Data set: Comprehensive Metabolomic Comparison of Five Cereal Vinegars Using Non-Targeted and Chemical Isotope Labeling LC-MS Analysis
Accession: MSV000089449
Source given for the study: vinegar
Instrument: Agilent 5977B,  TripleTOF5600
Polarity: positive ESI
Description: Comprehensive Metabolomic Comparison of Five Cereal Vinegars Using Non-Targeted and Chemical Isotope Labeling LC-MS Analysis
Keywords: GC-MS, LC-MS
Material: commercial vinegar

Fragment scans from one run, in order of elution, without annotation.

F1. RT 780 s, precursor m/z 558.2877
m/z = 72.0827 86.0972 182.0688 213.1242 249.0853 302.1454 329.1564 330.1502 348.1525 415.1972 415.2296 443.2308 461.2289 540.1558 540.1744 540.2057 540.2394 558.2845
intensity = 1 1 2 2 3 2 2 2 8 2 10 3 15 1 1 1 2 100

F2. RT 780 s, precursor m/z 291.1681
m/z = 67.0576 70.0672 118.0656 120.0795 130.0557 145.0977 149.9619 154.0660 166.0623 173.0961 177.0895 185.0693 194.1122 199.1164 227.1791 245.1552 273.1015 291.1724
intensity = 7 100 4 32 4 6 10 4 4 6 5 7 22 5 3 4 4 14

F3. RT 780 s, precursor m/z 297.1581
m/z = 157.0756 179.0007 180.1014 191.0024 202.9962 207.0304 208.0965 225.0887 239.1167 248.9880 252.0865 265.0173 266.1042 267.1117 281.0494 281.1258 282.1366 297.1544
intensity = 13 5 7 12 5 15 5 9 15 30 9 26 8 59 44 9 39 100

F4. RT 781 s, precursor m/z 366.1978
m/z = 128.0659 147.0856 152.0986 154.1233 163.1157 164.0751 173.1009 177.0933 196.0909 223.1455 257.1859 263.1665 267.1245 287.2059 305.2086 309.1655 348.1787 366.1970
intensity = 5 4 4 4 4 5 4 4 4 4 4 11 6 9 20 5 8 100

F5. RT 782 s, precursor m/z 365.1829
m/z = 91.0522 93.0330 112.0846 120.0797 161.0601 163.0736 163.0846 174.0944 191.0775 209.1243 238.1458 247.1177 264.0951 306.1317 319.1820 329.1229 347.1811 365.1787
intensity = 6 6 6 5 13 15 11 4 6 2 5 2 5 3 8 11 33 100

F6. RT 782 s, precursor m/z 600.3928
m/z = 70.0682 86.0963 211.0835 240.0914 245.1820 245.1939 263.1304 279.1174 338.1216 340.1500 351.0679 376.1859 457.2115 485.2009 485.2242 556.2404 582.2344 582.2737
intensity = 18 33 21 17 100 42 23 18 13 20 13 35 53 24 16 25 52 52

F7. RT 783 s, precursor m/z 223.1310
m/z = 73.0508 77.0382 114.9975 117.0625 118.9972 121.0149 132.9236 133.0125 149.0251 162.9325 162.9695 164.9846 175.9717 177.1289 188.9814 189.0190 191.0003 207.0316
intensity = 7 3 4 3 6 3 4 14 3 4 8 11 4 4 5 3 81 100

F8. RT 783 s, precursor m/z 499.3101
m/z = 86.0974 116.0752 144.1036 206.0734 212.1425 229.1552 243.1596 243.1742 245.1883 253.1554 270.1801 271.1620 285.1134 310.1887 356.2673 384.2446 384.2612 457.9785
intensity = 10 15 74 5 7 24 12 45 6 12 6 100 6 7 7 33 16 8

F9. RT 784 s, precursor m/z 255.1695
m/z = 56.9688 70.0712 77.0409 86.0979 105.0698 122.0331 137.0621 139.0747 147.0822 156.1469 161.0947 164.0542 179.0691 182.0936 197.1100
intensity = 3 6 6 9 14 4 100 4 4 4 17 22 7 14 5

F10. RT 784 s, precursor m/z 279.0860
m/z = 57.0726 65.0421 77.0396 93.0350 121.0278 147.0469 149.0232 167.0818 183.0527 189.0543 201.0457 218.0588 233.0817 264.0680 279.0888
intensity = 2 6 2 4 10 3 100 9 2 3 13 4 3 2 31

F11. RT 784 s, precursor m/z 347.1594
m/z = 68.0501 84.0441 91.0509 108.0772 120.0726 120.0808 121.0614 126.0913 154.0851 166.0837 167.0677 215.0816 218.0751 233.0608 233.1136 261.1544 301.1520 347.1561
intensity = 2 7 3 6 4 4 3 40 100 9 4 3 10 3 4 9 12 14

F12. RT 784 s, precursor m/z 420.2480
m/z = 70.0682 86.0971 96.0458 116.0728 149.0248 167.0681 175.0835 182.1553 209.1252 210.1522 215.1406 255.1354 277.1880 277.2238 305.1829 325.2012 402.1993 420.2458
intensity = 7 10 12 5 3 3 4 10 7 4 3 3 64 3 8 5 6 100

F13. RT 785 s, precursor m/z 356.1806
m/z = 57.0705 70.0677 84.0456 85.0648 86.0985 116.0724 130.0692 132.1063 146.0649 181.0969 196.0741 197.1336 209.0835 209.0969 227.1017 310.1587 338.1021 339.1461
intensity = 5 29 38 7 26 50 8 6 11 34 5 7 8 15 100 7 5 5

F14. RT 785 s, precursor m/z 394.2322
m/z = 86.0986 96.0428 120.0830 151.0401 166.0880 171.1004 189.1192 201.1225 206.1297 229.1159 235.1437 281.1509 296.1681 297.1696 299.1968 376.1476 376.2380 394.2311
intensity = 21 11 13 11 9 6 6 59 8 12 50 31 5 5 15 10 6 100

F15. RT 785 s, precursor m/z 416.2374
m/z = 86.0977 128.1061 144.1014 148.0623 153.0228 158.0848 165.0196 165.0562 209.0491 210.0528 215.1488 227.0620 228.0626 257.1748 261.1426 299.1626 356.1752 398.1996
intensity = 54 14 32 25 47 21 18 18 71 72 19 75 100 15 56 21 24 16

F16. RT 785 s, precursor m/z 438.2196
m/z = 72.0876 116.0628 120.0809 136.0703 145.0312 146.0835 166.0831 226.1187 239.0723 250.0142 263.1680 291.1788 309.1833 325.1385 392.1316 420.1657 420.2228 438.2221
intensity = 13 10 8 13 12 10 9 8 8 9 9 9 51 10 11 11 31 100

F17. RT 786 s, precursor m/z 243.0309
m/z = 55.0612 72.9417 81.0691 97.0315 126.9825 137.0996 150.9835 152.9896 168.9893 193.0034 197.0733 225.0250 225.0917 226.1134 227.1288 228.1233
intensity = 13 11 4 4 30 5 38 11 52 25 25 60 20 40 100 20

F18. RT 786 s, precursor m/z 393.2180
m/z = 122.0588 136.0177 138.0489 147.0457 151.0418 154.0232 158.0865 178.0656 196.0797 197.0476 197.0872 209.0468 217.0939 250.1601 269.1880 295.1620 296.1635 393.2172
intensity = 6 5 6 14 35 5 5 20 10 16 5 7 6 14 6 5 27 100

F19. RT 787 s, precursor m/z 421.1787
m/z = 159.0407 169.0573 171.1029 187.0754 197.0538 213.0674 215.0661 231.0751 233.0748 301.1382 319.1454 321.1590 337.1533 339.1741 355.1700 365.1528 383.1632 401.1728
intensity = 7 5 4 6 8 9 16 12 38 4 10 6 18 13 13 9 100 51

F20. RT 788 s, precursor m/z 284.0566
m/z = 56.9455 70.9600 72.9396 114.9490 120.9717 126.9843 128.9617 134.9902 146.9896 150.9846 152.9996 168.9934 174.9845 176.9964 179.0093 207.0107 225.0196 243.0314
intensity = 6 6 14 5 4 21 4 5 5 10 5 26 14 8 4 18 100 38

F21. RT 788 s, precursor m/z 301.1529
m/z = 70.0671 91.0558 103.0554 105.0718 117.0572 118.0655 119.0738 130.0669 131.0469 139.0839 143.0701 158.0958 172.1154 176.1064 200.1111 210.1001 273.1594 301.1510
intensity = 6 6 2 3 3 6 16 3 6 9 9 33 3 100 3 5 8 28

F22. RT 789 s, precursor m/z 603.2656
m/z = 153.0220 209.0478 227.0593 245.0669 397.1501 415.1646
intensity = 2 17 59 4 2 100

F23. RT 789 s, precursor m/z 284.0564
m/z = 56.9445 70.9593 72.9385 98.9549 112.9700 120.9714 126.9843 146.9888 150.9842 152.9989 168.9932 174.9844 176.9986 207.0130 223.0003 225.0211 243.0317 267.1824
intensity = 5 6 8 6 5 6 21 5 6 5 29 9 9 15 6 100 45 5

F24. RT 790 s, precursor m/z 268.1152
m/z = 80.0509 109.0305 135.0108 136.0712 136.1076 137.0209 153.0202 153.1377 165.0203 167.0448 191.0347 195.1490 196.0936 205.0737 209.0479 209.0623 224.1410 227.0549
intensity = 13 30 17 12 43 78 93 15 35 13 43 36 28 14 100 29 15 99

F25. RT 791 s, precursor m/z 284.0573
m/z = 72.9395 101.9425 120.9739 126.9852 138.9821 146.9903 150.9816 168.9934 174.9836 176.9983 179.0181 181.0285 207.0086 222.9973 225.0172 238.1390 243.0273 267.1833
intensity = 11 7 6 26 6 6 13 20 14 7 6 6 13 5 100 6 33 5

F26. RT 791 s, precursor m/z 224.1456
m/z = 73.0490 80.0524 137.1149 149.0786 154.1403 161.9541 163.9792 176.9758 178.0871 181.1245 190.0207 190.9937 191.0081 192.0016 195.1346 207.0309 208.0332 210.0120
intensity = 6 8 10 6 7 9 22 15 16 6 9 9 7 66 6 18 100 8

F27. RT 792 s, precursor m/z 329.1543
m/z = 69.0735 71.0519 72.0833 80.9761 86.0979 93.0691 98.9849 99.0435 115.0510 166.1243 170.0768 170.1103 174.0945 184.1310 186.0901 194.1167 212.1291 230.0843
intensity = 9 6 10 7 100 4 18 40 5 14 7 4 4 42 9 8 24 5

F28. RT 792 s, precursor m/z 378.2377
m/z = 55.0571 72.0824 86.0979 103.0590 120.0831 157.1677 166.0851 172.0688 185.1638 213.1597 219.1469 235.1069 263.1007 265.1645 279.1653 281.1143 281.1469 360.1996
intensity = 6 43 62 3 20 3 15 6 100 32 2 11 3 4 12 9 3 2

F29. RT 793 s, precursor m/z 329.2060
m/z = 69.0712 71.0504 72.0811 72.0866 86.0981 98.9848 99.0441 119.0481 166.1236 182.1187 184.0919 184.1341 186.0968 211.1034 212.1245 230.0783 283.0550 311.1446
intensity = 10 10 3 4 100 18 39 7 27 5 4 48 6 9 8 17 4 7

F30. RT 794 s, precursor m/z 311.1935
m/z = 69.0736 71.9502 81.0361 109.0942 124.0855 130.0612 157.0874 166.1201 168.0779 175.0417 180.0587 189.0896 194.1227 197.0615 221.0933 235.0634 269.1070 293.1823
intensity = 21 29 100 27 29 19 43 17 33 23 46 35 48 24 76 26 56 44

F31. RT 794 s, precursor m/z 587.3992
m/z = 72.0804 86.0986 160.1351 184.1329 185.1678 188.0828 212.1280 213.1642 215.0920 259.2024 323.0844 329.1550 332.0919 373.1552 541.1252 541.1991 570.2369
intensity = 13 25 61 19 8 8 23 2 4 100 8 3 6 9 14 11 4

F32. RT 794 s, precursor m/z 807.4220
m/z = 116.0713 199.1128 226.1228 227.0988 229.1573 327.1673 355.1479 355.1665 438.2370 470.2194 470.2361 470.2468 497.1942 619.2747 692.3508 692.3690 789.2999 807.4340
intensity = 6 32 26 31 11 21 27 100 12 68 23 4 8 61 52 72 43 40

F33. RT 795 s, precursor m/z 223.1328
m/z = 73.0478 80.0514 91.0551 93.0702 115.0022 118.9964 132.9201 133.0137 136.1098 137.0963 160.9510 162.9690 164.9865 177.1236 178.9619 190.9993 207.0318 223.1344
intensity = 4 4 7 4 4 8 6 8 5 7 5 12 7 4 4 82 100 3

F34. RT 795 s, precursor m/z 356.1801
m/z = 57.0733 70.0674 72.0868 84.0461 86.0996 116.0694 129.0641 132.1006 181.0937 197.1227 209.0892 213.1199 215.1283 227.1012 241.1184 292.1624 338.1408 339.1593
intensity = 5 34 6 30 12 41 6 8 11 9 9 6 6 100 6 5 5 9

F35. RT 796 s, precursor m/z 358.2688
m/z = 69.0729 86.0978 132.1018 198.1230 199.1793 208.0666 227.1720 244.1021 245.1857 341.1008
intensity = 6 93 2 7 100 4 22 2 11 3

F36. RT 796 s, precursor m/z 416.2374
m/z = 72.0827 86.1001 137.0558 144.1014 150.0593 168.0678 173.1164 185.1274 186.0783 201.0736 231.1599 231.1712 253.1470 263.1415 281.1496 306.1133 380.1957 398.2363
intensity = 33 43 29 39 72 23 47 44 29 20 46 33 43 44 30 25 28 100

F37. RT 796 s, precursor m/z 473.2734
m/z = 70.0677 72.0839 86.0994 98.0596 160.1319 167.1561 183.1481 183.1575 211.1363 211.1485 223.1006 259.2061 263.1365 285.1724 360.1844 437.1815 455.1546 473.2675
intensity = 36 7 10 12 11 10 31 7 21 36 6 24 100 8 91 9 14 64

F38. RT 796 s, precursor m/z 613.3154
m/z = 86.0957 157.1330 185.1263 197.1277 242.1463 247.1240 268.1698 296.1595 318.1643 339.1979 354.1618 357.0801 367.1940 371.1896 452.2813 480.2863 595.3234 613.3196
intensity = 9 7 6 11 6 12 15 71 7 22 7 7 100 6 14 62 9 15

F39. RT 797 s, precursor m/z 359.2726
m/z = 70.0713 86.0976 87.1001 133.0638 199.1826 200.1807 215.0556 228.1704 228.1854 242.1414 244.1285 246.1846 251.0824 259.0827 281.1677 285.1287 313.1273 323.1388
intensity = 11 93 51 23 55 100 10 20 15 24 14 10 10 14 11 11 23 16

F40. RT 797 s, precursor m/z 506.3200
m/z = 70.0658 72.0842 86.0989 120.0842 160.1318 178.0823 185.1638 229.1614 248.1295 248.1460 250.1095 259.1964 259.2113 278.1068 391.1944 394.1686 488.2724 506.3187
intensity = 6 13 23 10 78 24 15 13 35 11 7 100 13 11 26 9 20 50

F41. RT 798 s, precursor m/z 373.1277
m/z = 69.0740 73.0497 84.0460 86.0980 129.0667 132.1028 137.0597 144.0513 187.0752 197.1271 225.1263 252.9618 266.9978 269.0013 283.0584 338.2018 356.2193 357.0681
intensity = 7 8 22 86 31 82 27 9 21 100 10 11 14 26 9 7 16 22

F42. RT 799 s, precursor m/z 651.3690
m/z = 86.1000 132.1014 165.0189 187.1094 197.1323 265.1121 278.1127 295.1615 295.1852 296.1171 296.1545 352.1157 378.1926 379.1589 379.1891 394.1882 534.2430 633.2146
intensity = 18 45 27 13 73 21 38 64 11 33 100 24 63 25 47 26 30 24

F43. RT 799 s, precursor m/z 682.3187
m/z = 208.0932 213.1301 225.0769 235.0904 283.1311 306.1379 311.1225 327.1085 327.1388 330.1375 394.1469 394.1673 412.1685 444.0896 450.2627 646.2188 664.2908 682.3205
intensity = 19 13 13 8 9 12 9 22 22 13 14 75 11 15 11 9 11 100

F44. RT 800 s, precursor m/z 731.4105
m/z = 132.0975 183.1499 197.1339 211.1481 217.1337 229.1504 245.1268 261.1099 376.1476 376.2282 377.1629 393.2165 410.1209 505.2281 505.2577 566.2786 696.2219 731.4085
intensity = 7 11 8 22 15 14 28 16 11 100 8 8 8 11 26 9 10 64

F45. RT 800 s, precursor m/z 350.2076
m/z = 86.0980 91.0549 103.0584 120.0798 131.0512 133.0638 157.1340 161.0618 166.0848 167.0766 185.1263 191.0808 194.9935 228.1082 279.1716 304.1359 350.2074
intensity = 86 2 6 24 4 5 100 7 24 2 18 4 2 2 13 4 3

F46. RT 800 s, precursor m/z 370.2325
m/z = 70.0666 86.0963 112.0771 140.0695 144.0968 179.0705 207.0783 211.1391 239.1273 239.1402 250.0855 278.0802 306.0593 306.0750 324.0703 352.0890 352.1102 352.1946
intensity = 46 4 56 100 5 8 5 18 7 10 13 9 4 17 4 10 4 8

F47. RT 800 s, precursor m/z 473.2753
m/z = 70.0663 86.0980 118.0894 126.0569 144.1005 166.0866 183.1475 197.1237 211.1446 215.1323 245.1331 263.1376 356.1949 356.2348 360.1896 437.1884 455.1930 473.2719
intensity = 38 13 6 5 7 6 23 5 24 7 5 75 7 4 100 9 9 62

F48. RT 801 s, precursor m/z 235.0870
m/z = 140.0521 150.0470 151.0545 152.0559 167.0566 177.0615 178.0632 179.0743 180.0792 204.0663 205.0768 206.0821 207.0898 235.0850
intensity = 3 3 8 6 3 3 12 8 3 2 44 100 35 41

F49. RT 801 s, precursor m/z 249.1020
m/z = 53.0412 81.0345 120.0802 176.0697 232.1316 249.1054
intensity = 15 100 3 3 2 12

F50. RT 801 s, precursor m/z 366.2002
m/z = 140.0368 141.0663 162.0690 178.0823 189.0418 202.0943 205.1058 207.1114 244.0854 252.1143 253.1103 253.1276 320.2025 322.1601 330.1989 348.1426 348.1610 348.2325
intensity = 14 7 6 18 8 6 20 25 7 22 100 22 14 19 17 9 9 13

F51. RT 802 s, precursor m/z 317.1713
m/z = 55.0613 69.0712 72.0850 86.0970 90.0207 115.0563 120.0774 132.1036 156.0481 158.0825 158.1141 160.1265 197.0710 200.9995 214.0851 242.0836 271.0752 299.1360
intensity = 17 24 20 100 11 12 32 38 14 83 15 20 38 11 68 69 29 27

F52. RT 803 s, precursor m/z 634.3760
m/z = 86.0987 213.1186 213.1352 279.0963 279.1704 301.0576 310.1014 310.1710 326.1201 348.1335 388.1744 407.2295 475.1487 555.1672 598.1782 598.2317 616.2980 634.3714
intensity = 31 32 10 23 100 8 16 41 12 9 14 46 25 22 45 28 11 72

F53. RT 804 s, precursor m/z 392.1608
m/z = 149.0213 150.0295 156.0826 167.0668 180.0614 182.0793 196.0805 202.0815 234.1059 249.1564 279.1324 286.0960 295.1663 300.0596 302.0847 332.0964 346.0921 392.1570
intensity = 89 38 19 27 47 37 11 10 10 35 83 12 78 21 12 12 10 100

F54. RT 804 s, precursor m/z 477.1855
m/z = 70.0669 72.0814 86.0984 120.0838 213.1199 221.1225 229.1461 229.1632 263.1248 275.1108 284.1538 286.0520 301.0639 314.1007 347.1720 379.1660 459.2252 477.1903
intensity = 15 21 12 65 30 12 29 13 36 18 19 40 14 20 16 16 48 100

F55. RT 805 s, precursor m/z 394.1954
m/z = 72.0821 86.0945 114.0964 120.0821 132.0811 137.0605 166.0881 167.0662 178.0875 199.1731 207.1109 209.1138 219.1177 234.0886 235.0959 244.1033 253.1119 349.2221
intensity = 38 34 24 36 57 21 41 27 100 21 53 51 39 32 41 25 40 39

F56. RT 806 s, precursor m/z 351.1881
m/z = 86.0633 94.0693 116.0722 121.0740 139.0389 146.0837 153.9557 177.0558 191.0578 192.0578 198.1466 227.1266 238.1051 242.1461 305.1217 305.1390 315.2086
intensity = 2 8 5 2 14 5 4 4 3 6 11 7 100 7 4 4 6

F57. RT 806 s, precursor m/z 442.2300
m/z = 86.0968 120.0842 136.0730 166.0869 169.1400 208.0962 231.1117 243.1023 249.1220 249.1341 269.0921 271.1111 277.1031 287.1372 319.1206 351.1501 361.1273 361.1467
intensity = 36 63 37 18 25 16 19 23 35 22 27 56 32 23 100 36 52 16

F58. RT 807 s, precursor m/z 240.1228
m/z = 66.0468 69.0329 80.0538 118.0694 136.0758 184.1016 198.0841 212.1013 224.1094
intensity = 5 11 28 32 100 33 5 19 10

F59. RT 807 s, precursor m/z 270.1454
m/z = 77.0408 79.0556 95.0649 103.0448 103.0559 107.0461 107.0746 110.0611 122.0916 124.1170 131.0425 137.9943 152.1094 167.0741 182.0746 213.0704 252.1560
intensity = 46 100 25 18 75 27 18 18 86 29 10 51 96 45 12 25 27

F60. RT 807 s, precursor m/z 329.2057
m/z = 55.0590 71.0516 72.0825 80.9743 86.1000 98.9841 99.0462 132.1028 151.0435 152.1086 170.1165 173.0914 182.0782 185.0891 188.0618 198.1078 198.1189 283.1401
intensity = 21 11 100 7 18 49 46 15 16 28 67 6 23 11 11 32 13 8

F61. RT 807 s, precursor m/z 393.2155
m/z = 99.0440 110.0706 136.0732 137.0637 146.0563 149.0285 154.0852 182.0688 225.0717 234.1091 241.1028 259.0794 295.1630 296.1673 301.1092 347.1706 375.2354 393.2177
intensity = 12 8 19 6 7 7 12 10 9 5 6 12 14 19 10 9 7 100

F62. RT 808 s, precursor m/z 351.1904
m/z = 70.0658 105.0716 139.0409 164.0713 190.1184 191.0955 192.0634 192.0957 199.0644 223.1152 238.1054 248.1014 263.1693 277.1414 333.1714 333.2191 351.1859
intensity = 2 2 3 4 3 4 5 8 4 3 80 5 3 6 2 4 100

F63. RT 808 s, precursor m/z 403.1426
m/z = 86.0984 151.0395 175.0780 185.0898 216.0947 244.0909 254.1104 255.1079 295.0790 296.0623 311.0813 313.0908 357.2105 368.0433 385.0665 385.0870 385.1158 385.1413
intensity = 33 15 33 26 18 25 15 15 67 27 22 100 24 24 59 74 25 18

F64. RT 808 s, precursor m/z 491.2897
m/z = 137.0601 138.0611 158.0984 250.1516 251.1500 263.1372 267.1682 268.1646 268.1806 312.1663 315.1681 445.2383 446.2006 446.2339 446.2570 473.0911 473.2359 491.2865
intensity = 24 12 9 24 75 11 25 21 14 9 9 21 14 100 25 22 15 17

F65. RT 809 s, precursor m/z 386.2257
m/z = 70.0677 72.0830 99.0514 132.1003 143.0395 143.1153 144.1026 152.1101 170.1142 171.1104 185.0914 189.1294 195.0745 202.0103 226.0849 255.0925 368.1673 386.2224
intensity = 32 70 18 17 18 42 57 43 72 14 100 25 15 16 28 76 46 43

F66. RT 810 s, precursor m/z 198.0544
m/z = 63.0243 77.0359 89.0431 113.0468 114.0451 115.0520 116.0470 126.0470 127.0521 128.0575 140.0461 141.0538 142.0650 154.0616 170.0588 170.0800 182.0869 198.0526
intensity = 2 4 8 4 2 54 2 7 11 4 6 19 26 4 76 4 2 100

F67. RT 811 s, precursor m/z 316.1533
m/z = 120.0417 136.0384 141.0683 152.0650 167.0801 170.0911 172.0857 180.0749 180.0854 183.0664 196.0734 198.0903 202.0863 225.0983 235.1414 245.1198 298.1395 316.1537
intensity = 4 3 3 12 6 2 3 6 4 13 5 100 7 2 3 3 82 18

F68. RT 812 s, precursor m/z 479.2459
m/z = 86.0992 120.0837 136.0734 166.0857 187.1433 233.0899 253.1261 269.0954 283.1289 320.1574 336.1924 339.0799 382.1940 435.2068 443.1863 461.1400 461.2044 479.2445
intensity = 14 12 9 13 9 10 12 8 17 8 8 7 12 8 17 14 25 100

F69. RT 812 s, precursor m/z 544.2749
m/z = 70.0664 86.0963 120.0802 156.0737 201.1277 213.1157 229.1038 233.1659 290.1419 328.1651 336.1988 356.1513 397.1162 441.2343 441.2626 469.2484 526.1909 544.2738
intensity = 14 9 44 7 10 21 9 53 10 31 28 13 11 21 13 38 32 100

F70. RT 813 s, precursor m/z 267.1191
m/z = 55.0220 56.9702 77.0438 80.0522 108.0424 108.0473 121.0269 127.0578 130.0652 134.1013 137.0699 148.1093 149.0571 156.8920 177.0550 193.1290 203.1060 239.1401
intensity = 28 43 33 50 29 20 52 21 32 22 11 69 11 12 100 26 54 29

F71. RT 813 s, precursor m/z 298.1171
m/z = 127.0520 128.0524 130.0701 153.0521 154.0639 166.0450 179.0516 179.0652 181.0757 191.9980 199.0847 208.0350 209.0718 249.9872 266.0154 282.0500 296.1075 298.1166
intensity = 9 10 2 3 34 2 3 4 100 3 6 3 25 9 10 13 3 7

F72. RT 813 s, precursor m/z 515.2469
m/z = 70.0679 136.0428 136.0749 144.0998 164.0750 169.0536 176.0599 181.0999 202.0825 209.0958 287.1234 307.1611 340.1723 348.0969 372.1962 425.1947 441.2099 497.2700
intensity = 40 11 42 100 9 12 9 38 10 23 29 63 17 17 13 14 24 20

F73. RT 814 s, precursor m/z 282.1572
m/z = 68.0481 95.0623 128.0561 128.0690 143.0817 170.0942 184.1178 188.1079 193.0799 193.0858 194.0864 200.1152 220.1170 236.1395 254.1836 264.1496 266.1172 267.1292
intensity = 12 17 12 6 11 55 20 5 18 13 13 8 28 57 12 100 55 37

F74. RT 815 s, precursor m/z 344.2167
m/z = 77.0384 86.0980 98.9818 128.1042 135.0884 152.0622 156.1003 158.0997 189.1160 189.1269 192.0693 195.0694 199.1729 242.0843 255.1102 298.1508 299.1641 327.0847
intensity = 9 100 10 32 9 12 15 17 43 22 11 11 14 12 9 20 10 16
